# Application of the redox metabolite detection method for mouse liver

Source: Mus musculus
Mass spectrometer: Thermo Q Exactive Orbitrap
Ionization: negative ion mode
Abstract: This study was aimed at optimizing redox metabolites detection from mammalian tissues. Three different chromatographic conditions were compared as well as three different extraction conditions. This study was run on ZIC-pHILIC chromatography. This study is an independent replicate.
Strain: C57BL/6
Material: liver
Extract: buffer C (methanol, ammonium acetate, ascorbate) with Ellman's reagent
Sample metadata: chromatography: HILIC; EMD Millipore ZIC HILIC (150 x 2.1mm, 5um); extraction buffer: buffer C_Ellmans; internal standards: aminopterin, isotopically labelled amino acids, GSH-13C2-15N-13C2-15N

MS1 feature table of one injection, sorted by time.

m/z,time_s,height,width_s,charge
286.970,621,3.2e4,14,-
96.985,621,3.0e4,53,-
539.067,621,2.8e4,10,-
127.040,621,2.8e4,72,-
219.969,621,2.7e4,15,-
262.153,621,2.5e4,8,-
369.022,623,1.6e5,13,1
173.016,623,9.5e4,15,-
380.048,623,3.7e4,16,-
103.004,623,3.6e4,84,-
212.002,623,2.6e4,24,-
86.025,623,2.5e4,28,-
313.004,623,2.5e4,28,-
394.938,626,1.8e5,11,-
791.945,626,1.5e5,13,-
394.944,626,1.3e5,15,-
259.977,626,1.1e5,4,-
428.933,626,5.4e4,7,-
267.073,626,4.4e4,14,-
197.977,626,4.0e4,11,-
261.980,626,3.4e4,4,-
184.968,626,3.1e4,42,-
123.009,626,3.0e4,13,-
274.000,626,2.6e4,15,-
197.979,626,2.6e4,9,-
112.040,626,2.4e4,11,-
391.004,627,4.5e4,13,-
96.977,628,1.0e5,28,-
222.915,630,1.0e5,21,-
228.932,630,8.1e4,18,-
206.950,630,5.4e4,24,-
194.082,630,4.2e4,204,-
220.147,630,3.8e4,16,-
204.913,630,3.4e4,20,-
328.880,630,3.1e4,16,-
175.031,632,9.4e4,13,-
188.940,632,8.0e4,22,-
286.060,632,6.2e4,13,-
304.061,632,5.2e4,9,-
262.907,632,5.2e4,12,-
197.996,632,4.4e4,28,-
373.039,632,4.1e4,9,-
379.006,632,3.5e4,8,-
277.145,632,2.8e4,13,-
351.057,634,2.9e5,10,1
308.981,634,2.2e5,8,-
286.919,634,2.1e5,168,1
100.986,634,2.1e5,87,-
140.012,634,1.9e5,15,-
359.043,634,1.6e5,8,1
276.987,634,1.6e5,7,-
229.987,634,1.2e5,8,-
416.947,634,1.2e5,8,-
350.976,634,1.2e5,7,-
362.994,634,1.1e5,10,-
275.013,634,1.1e5,8,1
321.985,634,9.7e4,8,-
375.038,634,9.6e4,10,-
398.957,634,6.7e4,6,-
277.996,634,6.6e4,7,-
98.743,634,6.1e4,13,-
358.047,634,5.6e4,8,-
302.052,634,4.6e4,9,-
105.936,634,4.3e4,63,-
180.958,634,4.2e4,22,-
261.980,634,3.6e4,7,-
151.981,634,3.5e4,11,-
531.943,634,3.5e4,9,-
343.968,634,3.1e4,6,-
328.925,634,2.6e4,18,-
168.013,634,2.6e4,28,-
185.969,634,2.6e4,18,-
336.094,634,2.5e4,7,-
213.143,634,2.4e4,20,-
260.993,636,2.4e5,8,1
193.035,637,2.2e5,22,-
394.944,637,1.3e5,9,-
322.045,637,1.2e5,13,-
78.959,637,9.9e4,9,-
154.996,637,4.4e4,20,-
253.002,637,4.2e4,25,-
258.921,637,3.4e4,16,-
303.975,637,3.3e4,8,-
267.233,637,3.2e4,43,-
294.904,637,3.1e4,8,-
173.958,637,2.8e4,11,-
160.062,637,2.7e4,81,-
586.994,637,2.4e4,9,-
236.988,638,4.5e4,12,-
309.047,639,1.0e5,13,-
355.089,639,8.9e4,11,1
224.916,639,6.3e4,9,-
116.007,639,4.2e4,13,-
107.050,639,3.4e4,250,-
228.028,639,3.0e4,7,-
490.874,639,2.8e4,7,-
172.025,639,2.6e4,18,-
153.092,639,2.5e4,33,-
182.010,641,5.9e4,50,-
127.076,641,4.9e4,87,-
158.944,641,4.9e4,20,-
317.032,641,4.1e4,12,-
308.990,641,3.3e4,11,-
197.979,641,3.2e4,11,-
219.969,641,2.9e4,22,-
173.009,643,1.8e5,26,-
333.059,643,1.2e5,10,-
118.952,643,5.1e4,61,-
174.947,643,5.0e4,46,-
365.037,643,4.0e4,9,-
130.087,643,3.0e4,53,-
136.962,643,3.0e4,11,-
378.982,643,2.8e4,9,-
121.029,645,3.3e5,11,-
105.019,645,2.4e5,66,-
78.959,645,1.2e5,20,-
629.137,645,6.3e4,12,1
152.927,645,5.1e4,18,-
192.920,645,4.0e4,18,-
216.929,645,3.6e4,13,-
135.024,647,9.2e4,9,-
349.022,647,5.5e4,10,-
370.938,647,3.8e4,29,-
166.023,647,3.1e4,57,-
112.961,647,2.9e4,11,-
221.182,647,2.7e4,22,-
578.961,647,2.5e4,18,-
135.037,650,7.7e4,20,-
221.060,650,4.6e4,13,-
393.012,650,4.4e4,11,-
425.039,650,3.6e4,13,-
328.937,650,3.4e4,12,-
326.961,650,3.0e4,20,-
143.035,650,3.0e4,9,-
117.056,650,2.7e4,112,-
111.045,650,2.6e4,39,-
502.965,650,2.5e4,7,-
342.939,650,2.4e4,26,-
326.974,651,1.0e5,21,-
179.056,652,1.7e5,22,-
135.025,652,1.4e5,15,-
310.988,652,1.2e5,18,-
480.983,652,1.1e5,17,-
348.956,652,9.5e4,26,-
474.965,652,7.9e4,15,-
415.037,652,7.3e4,11,1
519.037,652,6.3e4,10,-
169.087,652,4.6e4,26,-
72.993,652,4.1e4,26,-
489.027,652,4.0e4,13,-
135.945,652,3.2e4,55,-
467.045,652,3.1e4,13,-
172.986,652,2.8e4,15,-
503.161,652,2.6e4,18,-
602.988,653,1.3e5,17,-
456.993,653,5.3e4,11,-
391.033,654,3.4e5,4,-
157.012,654,3.1e5,26,-
459.001,654,2.5e5,14,1
75.009,654,1.8e5,31,-
407.028,654,1.3e5,15,1
445.054,654,1.2e5,12,1
390.037,654,9.5e4,4,-
570.999,654,7.1e4,4,-
351.038,654,6.6e4,12,-
497.055,654,6.4e4,12,-
388.966,654,4.9e4,15,-
250.979,654,4.3e4,28,-
406.032,654,3.9e4,15,-
473.170,654,3.6e4,13,-
268.989,654,3.6e4,12,-
212.033,654,3.5e4,13,-
111.020,654,3.2e4,48,-
556.979,654,3.2e4,13,-
309.992,654,3.1e4,13,-
96.985,654,2.9e4,13,-
572.943,654,2.9e4,9,-
379.033,654,2.6e4,15,-
541.019,654,2.4e4,14,-
206.989,656,1.1e5,35,-
452.983,656,7.0e4,13,-
262.972,656,5.9e4,16,-
365.084,656,5.1e4,19,-
244.962,656,4.6e4,19,-
228.984,656,4.4e4,18,-
363.069,656,3.6e4,16,-
201.002,656,3.3e4,24,-
112.040,656,3.1e4,90,-
103.999,656,2.9e4,42,-
244.971,656,2.8e4,7,-
93.018,656,2.8e4,13,-
364.921,656,2.6e4,18,-
135.036,658,1.1e5,13,-
263.475,658,6.6e4,12,-
284.954,658,5.7e4,39,-
652.049,658,5.7e4,12,1
100.040,658,4.5e4,106,-
239.004,658,4.2e4,21,-
199.098,658,2.8e4,77,-
505.989,660,1.1e5,19,1
325.520,660,7.0e4,9,-
587.031,660,4.2e4,13,-
790.942,661,3.3e5,9,1
570.998,661,2.3e5,4,1
332.063,661,2.3e5,5,1
426.937,661,2.0e5,4,1
260.993,661,1.1e5,4,-
402.995,661,9.4e4,13,-
282.020,661,8.1e4,14,2
390.037,661,7.9e4,7,-
276.987,661,5.6e4,6,-
503.055,661,5.5e4,4,-
350.975,661,5.1e4,4,-
351.057,661,5.0e4,3,-
416.947,661,4.8e4,4,-
197.977,661,4.5e4,11,-
124.007,661,4.3e4,13,-
229.986,661,3.8e4,4,-
603.991,661,3.8e4,17,-
350.926,661,3.6e4,34,-
586.993,661,3.6e4,4,-
362.993,661,3.5e4,7,-
392.036,661,3.3e4,15,-
365.994,661,2.9e4,9,-
93.001,661,2.7e4,39,-
189.052,661,2.7e4,13,-
492.942,661,2.6e4,11,-
112.999,661,2.4e4,22,-
164.057,661,2.4e4,15,-
96.977,663,8.6e4,15,-
527.956,663,4.5e4,17,-
116.072,663,2.7e4,68,-
112.961,663,2.6e4,24,-
108.046,663,2.5e4,26,-
353.009,665,6.3e4,13,-
290.971,665,5.7e4,33,-
268.977,665,3.5e4,17,-
254.989,665,3.2e4,22,-
356.943,665,3.1e4,25,-
99.045,667,3.2e4,50,-
192.023,667,3.1e4,31,-
184.968,667,2.4e4,20,-
482.009,667,2.4e4,9,-
367.052,669,1.2e5,21,1
180.522,669,5.6e4,13,-
558.066,669,4.9e4,31,-
351.057,669,4.9e4,7,-
195.051,669,3.6e4,53,-
253.002,669,3.5e4,6,-
394.993,669,3.5e4,4,-
185.965,669,3.1e4,31,-
151.077,669,3.0e4,68,-
111.045,669,2.8e4,31,-
183.103,669,2.5e4,57,-
212.075,669,2.4e4,11,-
742.071,672,1.2e5,13,-
384.033,672,9.1e4,14,1
197.996,672,5.6e4,18,-
197.977,672,5.1e4,18,-
197.994,672,4.4e4,11,-
406.015,672,4.1e4,13,-
130.087,672,3.0e4,13,-
349.055,674,3.4e4,15,-
340.204,674,2.6e4,12,-
257.982,676,3.5e5,4,1
570.998,676,1.5e5,4,1
259.984,676,1.4e5,4,-
260.993,676,8.4e4,4,-
309.507,676,7.2e4,16,2
416.947,676,5.3e4,6,-
160.962,676,4.2e4,13,-
229.986,676,4.1e4,8,-
743.075,676,3.8e4,13,-
276.987,676,3.8e4,5,-
350.976,676,3.7e4,6,-
199.001,676,2.9e4,13,-
124.007,676,2.8e4,7,-
489.027,676,2.8e4,14,-
116.035,676,2.8e4,42,-
86.025,676,2.4e4,46,-
118.999,678,1.2e5,18,-
184.986,678,5.2e4,24,-
212.955,678,3.2e4,11,-
378.982,678,2.6e4,9,-
371.539,682,6.2e4,13,2
665.216,683,4.2e4,22,1
744.087,683,4.1e4,13,-
425.081,683,3.9e4,14,-
174.955,683,3.6e4,20,-
163.062,683,3.1e4,88,-
135.945,683,3.0e4,46,-
313.931,683,2.6e4,19,-
140.035,683,2.5e4,50,-
159.066,685,3.2e4,31,-
149.009,685,2.7e4,22,-
157.051,685,2.5e4,20,-
221.182,685,2.5e4,9,-
232.925,687,7.9e4,9,-
78.959,687,6.0e4,48,-
254.015,687,3.7e4,20,-
535.084,687,2.7e4,10,-
190.036,687,2.6e4,15,-
251.016,687,2.4e4,15,-
88.988,689,2.6e5,9,-
332.063,689,9.3e4,6,1
570.998,689,6.0e4,8,-
351.057,689,5.9e4,6,-
138.987,689,4.2e4,15,-
162.961,689,4.1e4,13,-
294.904,689,3.2e4,22,-
253.002,689,2.9e4,7,-
153.092,689,2.5e4,33,-
257.982,691,2.6e5,7,1
364.991,691,1.6e5,12,1
177.029,691,6.8e4,11,-
416.947,691,5.9e4,8,-
224.916,691,5.1e4,27,-
146.046,691,4.0e4,20,-
276.987,691,3.8e4,5,-
350.976,691,2.7e4,5,-
144.976,691,2.4e4,15,-
643.119,693,3.5e4,12,1
168.961,696,2.9e4,11,-
96.977,698,7.6e4,13,-
198.954,698,6.7e4,279,-
184.938,698,6.5e4,15,-
256.927,698,4.7e4,15,-
198.004,698,3.0e4,9,-
99.045,698,2.9e4,57,-
321.055,698,2.9e4,10,-
128.968,698,2.5e4,15,-
244.929,699,2.4e4,11,-
287.953,700,1.6e5,13,-
254.982,700,1.5e5,20,-
270.939,700,1.5e5,14,-
110.970,700,1.2e5,13,-
209.976,700,1.1e5,13,-
150.963,700,1.0e5,15,-
200.965,700,8.0e4,13,-
216.934,700,7.9e4,15,-
144.946,700,6.0e4,13,-
265.020,700,5.1e4,8,-
269.943,700,4.6e4,11,-
216.981,700,4.6e4,20,-
290.947,700,4.5e4,10,-
185.965,700,3.2e4,59,-
252.911,700,3.1e4,7,-
108.046,700,2.4e4,22,-
274.925,700,2.4e4,9,-
294.180,700,2.4e4,36,-
366.928,702,7.8e4,12,1
348.917,702,7.0e4,11,-
289.949,702,6.5e4,14,-
204.999,702,4.6e4,13,-
250.910,702,4.5e4,13,-
197.958,702,2.3e4,20,-
313.004,704,9.2e4,21,-
316.882,704,2.4e4,16,-
260.993,706,6.7e4,7,-
308.981,706,5.9e4,7,-
350.976,706,2.8e4,5,-
351.057,707,1.0e5,10,1
570.998,707,8.4e4,5,1
332.063,707,7.4e4,4,-
588.076,707,2.5e4,7,-
649.095,708,3.5e4,12,1
633.129,709,1.5e5,13,1
108.004,709,1.3e5,46,-
168.964,709,3.8e4,15,-
123.056,709,2.8e4,125,-
790.942,711,3.4e5,7,-
426.937,711,1.7e5,4,-
259.984,711,1.6e5,4,-
186.004,711,1.3e5,18,-
570.998,711,1.2e5,4,-
138.986,711,8.2e4,37,-
655.112,711,7.0e4,13,-
276.987,711,6.7e4,5,-
229.987,711,5.7e4,5,-
216.909,711,5.6e4,9,-
350.976,711,5.2e4,4,-
677.095,711,4.5e4,12,1
275.018,711,4.3e4,16,-
617.155,711,4.2e4,9,-
332.063,711,4.1e4,4,-
503.055,711,3.8e4,7,-
321.985,711,3.5e4,7,-
709.117,711,3.1e4,9,-
365.037,711,2.6e4,16,-
114.020,711,2.5e4,13,-
362.994,711,2.3e4,11,-
224.907,712,4.8e4,20,-
118.942,713,2.0e5,18,-
158.935,713,9.5e4,18,-
229.959,713,8.5e4,106,-
142.015,713,5.7e4,15,-
306.066,713,4.0e4,11,-
406.903,713,2.7e4,8,-
125.061,713,2.6e4,22,-
154.015,715,6.1e4,101,-
